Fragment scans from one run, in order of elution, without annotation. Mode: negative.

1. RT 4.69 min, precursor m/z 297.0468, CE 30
above 30% of base peak at m/z 141.9026 297.0475.

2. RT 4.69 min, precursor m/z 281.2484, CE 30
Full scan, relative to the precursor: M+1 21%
above 30% of base peak at m/z 281.2486.
below 10% at m/z 281.1404 281.1831 281.3304.

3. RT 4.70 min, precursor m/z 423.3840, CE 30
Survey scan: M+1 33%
above 30% of base peak at m/z 423.3846.
below 10% at m/z 61.9885 116.1387 417.3152.

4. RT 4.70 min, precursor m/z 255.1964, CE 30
above 30% of base peak at m/z 255.2328.
below 10% at m/z 255.1616 255.2015 255.3037.

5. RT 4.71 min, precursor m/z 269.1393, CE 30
above 30% of base peak at m/z 113.1320.

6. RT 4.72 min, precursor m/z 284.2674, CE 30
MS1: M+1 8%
above 30% of base peak at m/z 284.2675.
10-30% at m/z 59.0138.
below 10% at m/z 82.0383 87.0095 101.9949 121.0301 136.0032 188.0530 205.8196 258.9829.

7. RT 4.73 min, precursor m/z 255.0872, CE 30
above 30% of base peak at m/z 255.2327.
below 10% at m/z 255.1613 255.2008 255.2869 255.3033.

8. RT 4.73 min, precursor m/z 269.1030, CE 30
above 30% of base peak at m/z 59.0137.

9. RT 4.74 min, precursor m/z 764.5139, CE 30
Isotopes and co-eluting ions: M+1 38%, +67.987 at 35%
above 30% of base peak at m/z 764.5126.
10-30% at m/z 328.7130 337.3645 542.8118.

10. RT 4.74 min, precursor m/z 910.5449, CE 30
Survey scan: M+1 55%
above 30% of base peak at m/z 281.2482 347.1840 836.5143.
10-30% at m/z 98.0859 111.0452 122.9861 695.6721 732.1844.

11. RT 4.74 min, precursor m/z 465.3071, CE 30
above 30% of base peak at m/z 59.0138.
10-30% at m/z 61.9884 78.0333 87.0090.

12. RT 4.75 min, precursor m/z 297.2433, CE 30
above 30% of base peak at m/z 297.2439.
below 10% at m/z 59.0140.

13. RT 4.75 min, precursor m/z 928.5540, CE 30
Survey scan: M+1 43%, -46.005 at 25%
above 30% of base peak at m/z 281.2468.
10-30% at m/z 111.0452 168.5869 816.0735.

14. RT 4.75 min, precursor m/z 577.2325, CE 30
above 30% of base peak at m/z 493.1387 561.2024 577.2325.
10-30% at m/z 427.1409.

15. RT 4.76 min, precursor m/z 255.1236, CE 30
above 30% of base peak at m/z 255.2328.
below 10% at m/z 255.1615 255.2013 255.2867 255.3033.

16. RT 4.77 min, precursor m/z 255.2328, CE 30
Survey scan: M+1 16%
above 30% of base peak at m/z 255.2328.
below 10% at m/z 255.1618 255.2014 255.2868 255.3034.

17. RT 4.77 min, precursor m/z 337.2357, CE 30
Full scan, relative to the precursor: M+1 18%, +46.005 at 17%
above 30% of base peak at m/z 255.2321.
10-30% at m/z 59.0138 337.2347.
below 10% at m/z 174.0168.

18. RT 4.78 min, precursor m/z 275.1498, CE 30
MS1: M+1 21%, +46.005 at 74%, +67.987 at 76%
above 30% of base peak at m/z 59.0140 71.4633 87.0089 150.7967 275.1521.

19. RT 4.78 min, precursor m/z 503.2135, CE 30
above 30% of base peak at m/z 503.2137.
10-30% at m/z 59.0138.
below 10% at m/z 203.9995 424.9388.

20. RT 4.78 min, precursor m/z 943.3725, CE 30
above 30% of base peak at m/z 295.2651 296.2680 514.8032.
10-30% at m/z 309.3684.

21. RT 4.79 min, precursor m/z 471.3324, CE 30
above 30% of base peak at m/z 59.0139 113.0243 169.1188 251.0499.

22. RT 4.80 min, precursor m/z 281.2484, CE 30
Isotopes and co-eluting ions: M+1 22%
above 30% of base peak at m/z 281.2485.
below 10% at m/z 281.1412 281.1838 281.3118 281.3297.

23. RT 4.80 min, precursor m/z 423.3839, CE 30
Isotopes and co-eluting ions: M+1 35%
above 30% of base peak at m/z 423.3841.
below 10% at m/z 60.8403 103.1673 338.6925.

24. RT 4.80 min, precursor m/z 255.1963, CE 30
above 30% of base peak at m/z 255.2328.
below 10% at m/z 255.1618 255.2875 255.3034.

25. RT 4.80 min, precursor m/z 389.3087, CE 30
above 30% of base peak at m/z 59.0138.
below 10% at m/z 76.8935 237.9030 335.7883.

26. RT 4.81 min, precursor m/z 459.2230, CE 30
above 30% of base peak at m/z 57.0348 59.0138.
10-30% at m/z 402.4438.

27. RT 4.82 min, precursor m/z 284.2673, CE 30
above 30% of base peak at m/z 284.2670.
10-30% at m/z 59.0138.
below 10% at m/z 61.9832 61.9871 102.9262.

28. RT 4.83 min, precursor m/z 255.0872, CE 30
above 30% of base peak at m/z 255.2329.
below 10% at m/z 255.1625 255.2878 255.3038.

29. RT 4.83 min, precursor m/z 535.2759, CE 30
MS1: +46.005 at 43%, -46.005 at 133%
above 30% of base peak at m/z 59.0137 61.9883 97.0657 110.8559 255.2341 256.2340 340.6560.

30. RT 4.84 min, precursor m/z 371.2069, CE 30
above 30% of base peak at m/z 59.0138 87.0093 353.2711 371.2101.
10-30% at m/z 82.9293 97.8987 153.9027 204.7938.

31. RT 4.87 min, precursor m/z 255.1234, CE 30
above 30% of base peak at m/z 255.2329.
below 10% at m/z 255.1619 255.2877 255.3029.

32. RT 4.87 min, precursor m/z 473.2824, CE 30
above 30% of base peak at m/z 473.2822.
10-30% at m/z 59.0139.
below 10% at m/z 61.9883 87.0087 159.9481.

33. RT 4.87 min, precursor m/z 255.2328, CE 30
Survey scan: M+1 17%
above 30% of base peak at m/z 255.2329.
below 10% at m/z 255.1631 255.2871 255.3032.

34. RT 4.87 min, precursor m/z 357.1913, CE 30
above 30% of base peak at m/z 57.0347 59.0139 87.0088 143.0719 357.1892.

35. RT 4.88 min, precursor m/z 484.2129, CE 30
above 30% of base peak at m/z 59.0138 255.2320.
10-30% at m/z 61.9882 168.9098.
below 10% at m/z 103.9910.

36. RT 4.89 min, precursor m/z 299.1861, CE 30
above 30% of base peak at m/z 59.0139 87.0088 217.0053 291.7449 299.1883.
10-30% at m/z 113.0609.

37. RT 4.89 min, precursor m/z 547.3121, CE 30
above 30% of base peak at m/z 59.0138 87.0089 239.7514 473.3842.

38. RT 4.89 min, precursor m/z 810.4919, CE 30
above 30% of base peak at m/z 267.1764 281.2480 283.2646 480.3118 810.4883.
10-30% at m/z 197.8596 199.8109.

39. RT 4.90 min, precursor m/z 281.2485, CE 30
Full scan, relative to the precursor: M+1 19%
above 30% of base peak at m/z 281.2487.
below 10% at m/z 281.1683 281.3120 281.3300.

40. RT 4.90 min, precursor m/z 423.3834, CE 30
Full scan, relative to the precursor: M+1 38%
above 30% of base peak at m/z 423.3854.
below 10% at m/z 61.9883 95.0515 395.7603 397.1179.

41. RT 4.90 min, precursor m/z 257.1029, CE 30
above 30% of base peak at m/z 87.0084 257.1026.

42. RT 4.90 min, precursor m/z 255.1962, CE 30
above 30% of base peak at m/z 255.2329.
below 10% at m/z 255.1632 255.3037.

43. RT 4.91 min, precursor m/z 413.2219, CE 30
above 30% of base peak at m/z 59.0138 413.2205.
10-30% at m/z 57.0345 255.2350 393.3160.
below 10% at m/z 53.0493.

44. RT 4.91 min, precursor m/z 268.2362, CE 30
above 30% of base peak at m/z 268.2368.
10-30% at m/z 58.5149.

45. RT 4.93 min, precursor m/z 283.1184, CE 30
above 30% of base peak at m/z 282.2519 283.2598.
below 10% at m/z 283.1569 283.1912.

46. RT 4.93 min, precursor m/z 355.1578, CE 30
above 30% of base peak at m/z 59.0139 153.9804.

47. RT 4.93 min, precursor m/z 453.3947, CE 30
above 30% of base peak at m/z 453.3980.
10-30% at m/z 57.0344 59.0139 61.9882 358.0977 421.1410.
below 10% at m/z 263.9975 267.1983.

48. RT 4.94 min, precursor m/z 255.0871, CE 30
above 30% of base peak at m/z 255.2328.

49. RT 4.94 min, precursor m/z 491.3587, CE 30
above 30% of base peak at m/z 59.0138.
10-30% at m/z 61.9882 283.2661.
below 10% at m/z 208.0677 347.0925.

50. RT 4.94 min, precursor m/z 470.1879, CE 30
above 30% of base peak at m/z 59.0141 61.9883 129.0378 145.1344 156.9770 197.8460 321.9530.

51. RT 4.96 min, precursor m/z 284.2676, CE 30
above 30% of base peak at m/z 59.0139 86.0524 87.0086.

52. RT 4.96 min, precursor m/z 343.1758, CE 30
above 30% of base peak at m/z 59.0139 87.0089 139.0764.
10-30% at m/z 230.9541 307.2211.

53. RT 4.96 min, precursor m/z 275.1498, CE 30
above 30% of base peak at m/z 59.0139 143.0717 275.1514.
10-30% at m/z 55.0424 90.1053.

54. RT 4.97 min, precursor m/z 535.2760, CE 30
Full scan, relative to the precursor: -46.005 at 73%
above 30% of base peak at m/z 59.0139 61.9885 175.9541 281.2483.

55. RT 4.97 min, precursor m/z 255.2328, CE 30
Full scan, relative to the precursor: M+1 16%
above 30% of base peak at m/z 255.2328.
below 10% at m/z 255.1618 255.2036 255.2868 255.3035.

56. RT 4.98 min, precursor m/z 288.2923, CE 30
above 30% of base peak at m/z 59.0138 288.2922.
10-30% at m/z 203.9735 227.9726.
below 10% at m/z 93.0618 113.0609 135.0350 185.9624 228.9804.

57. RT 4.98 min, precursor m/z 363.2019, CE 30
above 30% of base peak at m/z 281.2486.
below 10% at m/z 59.0138.

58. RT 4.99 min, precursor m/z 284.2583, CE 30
above 30% of base peak at m/z 174.0846 176.1054 204.8769.

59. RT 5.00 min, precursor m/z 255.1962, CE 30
above 30% of base peak at m/z 255.2327.
below 10% at m/z 255.1615 255.2012 255.2869 255.3033.

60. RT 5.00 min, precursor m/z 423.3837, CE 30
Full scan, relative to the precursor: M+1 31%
above 30% of base peak at m/z 423.3849.
below 10% at m/z 61.9883 246.7687 251.1915.

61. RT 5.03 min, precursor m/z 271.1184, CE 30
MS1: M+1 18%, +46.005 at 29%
above 30% of base peak at m/z 59.0137 227.1273 271.1205.
10-30% at m/z 87.0089 99.0455.

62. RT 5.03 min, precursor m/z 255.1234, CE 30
above 30% of base peak at m/z 255.2328.
below 10% at m/z 255.1618 255.2018 255.2868 255.3033.

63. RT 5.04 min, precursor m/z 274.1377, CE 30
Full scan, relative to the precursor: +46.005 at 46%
above 30% of base peak at m/z 63.8269 75.3059 107.6802 119.3405 154.3454.

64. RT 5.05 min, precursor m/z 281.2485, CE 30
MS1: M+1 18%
above 30% of base peak at m/z 281.2485.
below 10% at m/z 281.1681 281.3306.

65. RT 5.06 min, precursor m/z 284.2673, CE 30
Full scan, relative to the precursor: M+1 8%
above 30% of base peak at m/z 284.2675.
10-30% at m/z 59.0138.
below 10% at m/z 60.0066 77.9378.

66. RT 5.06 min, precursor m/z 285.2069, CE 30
above 30% of base peak at m/z 59.0140 285.2056.

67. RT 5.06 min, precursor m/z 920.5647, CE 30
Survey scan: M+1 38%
above 30% of base peak at m/z 305.2481 319.2291.
10-30% at m/z 168.0432 216.8417 224.0702 271.2083 301.2179 303.2352 315.1993 656.4047.

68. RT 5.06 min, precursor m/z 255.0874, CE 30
above 30% of base peak at m/z 255.2327.
below 10% at m/z 255.1612 255.2003 255.2869 255.3033.

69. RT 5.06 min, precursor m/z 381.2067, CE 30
above 30% of base peak at m/z 381.2076.
10-30% at m/z 107.7718 213.2931 217.0024.
below 10% at m/z 54.8059 55.4748.

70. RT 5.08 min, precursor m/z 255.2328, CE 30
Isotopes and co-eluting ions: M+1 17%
above 30% of base peak at m/z 255.2328.
below 10% at m/z 255.1617 255.2008 255.2868 255.3035.

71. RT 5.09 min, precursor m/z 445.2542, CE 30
above 30% of base peak at m/z 59.0139.
10-30% at m/z 74.2342 98.2597 130.8243 182.3082.

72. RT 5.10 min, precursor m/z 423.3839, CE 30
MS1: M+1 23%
above 30% of base peak at m/z 423.3855.
below 10% at m/z 68.9869 189.1780 244.8307 314.1177.

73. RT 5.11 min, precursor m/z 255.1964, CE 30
above 30% of base peak at m/z 255.2327.
below 10% at m/z 255.1613 255.2002 255.3035.

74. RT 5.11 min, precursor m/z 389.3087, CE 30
above 30% of base peak at m/z 59.0138.
below 10% at m/z 50.9505 74.9400 87.0090.

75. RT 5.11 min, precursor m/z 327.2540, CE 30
above 30% of base peak at m/z 59.0139 309.2433 327.2568.
10-30% at m/z 98.9519 170.9504 270.9417.

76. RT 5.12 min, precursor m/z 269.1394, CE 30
above 30% of base peak at m/z 143.0710.

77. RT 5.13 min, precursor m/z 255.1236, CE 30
above 30% of base peak at m/z 255.2327.
below 10% at m/z 255.1616 255.2004 255.3041.

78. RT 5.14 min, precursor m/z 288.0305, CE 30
above 30% of base peak at m/z 59.0138.
10-30% at m/z 203.9743 227.9738.
below 10% at m/z 87.0734 185.9613 228.9817.

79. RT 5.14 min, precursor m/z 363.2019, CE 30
above 30% of base peak at m/z 59.0138 281.2485.
10-30% at m/z 51.0037 328.7693.

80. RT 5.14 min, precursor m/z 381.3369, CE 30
above 30% of base peak at m/z 217.0034 381.3417.
10-30% at m/z 103.9033.

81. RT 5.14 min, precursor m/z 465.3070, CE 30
above 30% of base peak at m/z 59.0139.
10-30% at m/z 61.9881 144.8663 367.0008.

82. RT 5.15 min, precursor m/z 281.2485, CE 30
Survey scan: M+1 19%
above 30% of base peak at m/z 281.2486.
below 10% at m/z 281.1690 281.1833 281.3120 281.3299.

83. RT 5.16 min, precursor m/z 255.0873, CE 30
above 30% of base peak at m/z 255.2327.
below 10% at m/z 255.1608 255.1999.

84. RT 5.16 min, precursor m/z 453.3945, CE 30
above 30% of base peak at m/z 453.3981.
10-30% at m/z 59.0141 163.8057 297.9267 368.1086.

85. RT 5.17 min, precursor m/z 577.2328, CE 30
above 30% of base peak at m/z 62.9728 100.9333 493.1411 533.5021 552.7845 561.2056 577.2297.

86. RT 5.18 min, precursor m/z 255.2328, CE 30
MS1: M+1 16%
above 30% of base peak at m/z 255.2327.
below 10% at m/z 255.1613 255.1995 255.3036.

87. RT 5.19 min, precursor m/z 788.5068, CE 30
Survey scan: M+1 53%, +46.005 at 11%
above 30% of base peak at m/z 281.2484 291.1966.
10-30% at m/z 190.9894 209.1193 269.0947 324.9474 788.4980.

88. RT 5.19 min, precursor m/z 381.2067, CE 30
above 30% of base peak at m/z 381.2063.
10-30% at m/z 217.0051 356.2025.

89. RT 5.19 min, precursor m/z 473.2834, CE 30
above 30% of base peak at m/z 59.0139 473.2824.
10-30% at m/z 61.9675.
below 10% at m/z 71.5662.

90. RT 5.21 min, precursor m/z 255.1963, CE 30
above 30% of base peak at m/z 255.2328.
below 10% at m/z 255.1613 255.1994.

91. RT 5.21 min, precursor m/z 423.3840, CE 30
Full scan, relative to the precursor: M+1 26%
above 30% of base peak at m/z 423.3854.
below 10% at m/z 59.0140 61.9882 176.7921 388.8454.

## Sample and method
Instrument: Thermo Orbitrap ID-X Tribrid
Method: negative mode lipidomics, C18
Run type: pooled QC
This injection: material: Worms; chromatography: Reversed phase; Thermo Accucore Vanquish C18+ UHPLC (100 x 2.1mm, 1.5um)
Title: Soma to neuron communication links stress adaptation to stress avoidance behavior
